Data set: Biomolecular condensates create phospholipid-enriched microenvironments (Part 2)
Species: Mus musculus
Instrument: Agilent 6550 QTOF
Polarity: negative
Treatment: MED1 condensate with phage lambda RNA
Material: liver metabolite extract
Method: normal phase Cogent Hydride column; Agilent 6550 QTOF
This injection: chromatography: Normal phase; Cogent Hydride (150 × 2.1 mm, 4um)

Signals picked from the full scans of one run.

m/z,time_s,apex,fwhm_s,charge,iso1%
317.046,1431,9.7e3,63,-,-
426.907,1432,1.2e4,21,-,-
90.986,1432,9.9e3,34,-,-
272.089,1433,8.5e3,24,-,-
300.977,1434,1.5e4,100,-,-
144.994,1434,7.9e3,9,-,-
463.925,1434,7.4e3,18,-,-
511.876,1434,7.3e3,16,-,-
303.929,1435,3.1e4,160,-,-
233.078,1436,3.2e4,111,-,-
226.987,1436,2.1e4,146,-,-
450.908,1436,1.5e4,96,-,-
343.004,1436,1.4e4,91,-,-
211.974,1437,1.3e4,90,-,-
299.991,1439,8.2e3,16,-,-
524.891,1439,8.2e3,7,-,-
464.924,1440,9.4e3,35,-,-
344.939,1442,2.6e4,26,-,-
449.909,1442,1.5e4,32,-,-
341.003,1442,1.4e4,90,-,-
289.267,1442,1.0e4,7,-,-
104.021,1442,8.7e3,35,-,-
162.983,1444,1.1e4,63,-,-
345.999,1445,4.0e4,191,-,-
329.964,1445,1.4e4,94,-,-
505.061,1445,1.0e4,64,-,-
390.938,1445,9.4e3,40,-,-
360.951,1446,2.1e4,136,-,-
345.939,1447,2.5e4,161,-,-
300.937,1447,8.5e3,13,-,-
346.936,1448,3.4e4,189,-,-
256.978,1448,1.8e4,108,-,-
167.019,1448,1.6e4,100,-,-
330.960,1452,2.8e4,165,-,-
359.955,1456,1.6e4,101,-,-
270.994,1460,1.3e4,90,-,-
120.977,1461,1.4e4,95,-,-
344.940,1463,2.2e4,22,-,-
152.007,1476,1.8e4,122,-,-
262.069,1496,3.0e4,134,-,-
423.916,1497,1.6e4,5,-,-
68.996,1501,1.9e4,130,-,-
137.992,1502,2.0e4,211,-,-
76.970,1503,1.6e4,12,-,-
294.091,1512,3.0e4,110,-,-
289.278,1515,2.5e4,7,-,-
76.970,1516,1.6e4,6,-,-
226.989,1532,1.8e4,18,-,-
167.019,1538,1.9e4,58,-,-
256.978,1541,1.6e4,34,-,-
152.007,1547,2.2e4,88,-,-
300.985,1554,1.5e4,32,-,-
178.004,1561,2.3e4,45,-,-
134.993,1561,1.1e4,20,-,-
335.047,1566,3.0e4,57,-,-
182.965,1566,9.7e3,16,-,-
299.991,1567,8.6e3,11,-,-
163.988,1568,2.4e4,48,-,-
311.969,1568,9.6e3,19,-,-
314.068,1569,9.1e3,12,-,-
193.017,1570,1.9e4,30,-,-
357.029,1570,9.7e3,15,-,-
225.004,1570,8.9e3,15,-,-
208.992,1571,3.0e4,42,-,-
209.991,1571,1.1e4,19,-,-
165.985,1571,6.4e3,10,-,-
253.999,1572,1.3e4,18,-,-
210.988,1572,1.1e4,22,-,-
251.006,1573,1.1e4,20,-,-
322.006,1573,9.3e3,9,-,-
649.119,1573,8.1e3,6,-,-
293.016,1573,5.5e3,8,-,-
627.138,1574,2.0e4,14,-,-
341.011,1574,1.8e4,19,-,-
405.094,1574,6.6e3,4,-,-
336.022,1574,5.5e3,7,-,-
391.007,1574,5.0e3,5,-,-
370.990,1574,5.0e3,6,-,-
605.156,1575,3.1e4,14,1,27
252.999,1575,3.0e4,32,-,-
297.006,1575,3.0e4,24,1,27
295.012,1575,1.9e4,22,-,-
254.994,1575,1.2e4,19,-,-
177.011,1575,8.0e3,6,-,-
206.999,1575,7.6e3,13,-,-
323.003,1575,7.1e3,10,-,-
133.010,1575,7.1e3,9,-,-
171.076,1575,5.8e3,8,-,-
337.018,1575,5.5e3,5,-,-
113.989,1575,4.1e3,6,-,-
252.003,1576,2.7e4,29,-,-
354.032,1576,2.3e4,16,-,-
207.995,1576,2.1e4,31,-,-
353.035,1576,1.6e4,14,-,-
339.019,1576,1.5e4,15,-,-
312.022,1576,7.1e3,8,-,-
366.014,1576,6.7e3,6,-,-
355.028,1577,1.9e4,15,-,-
189.037,1577,7.7e3,5,-,-
288.034,1577,7.2e3,6,-,-
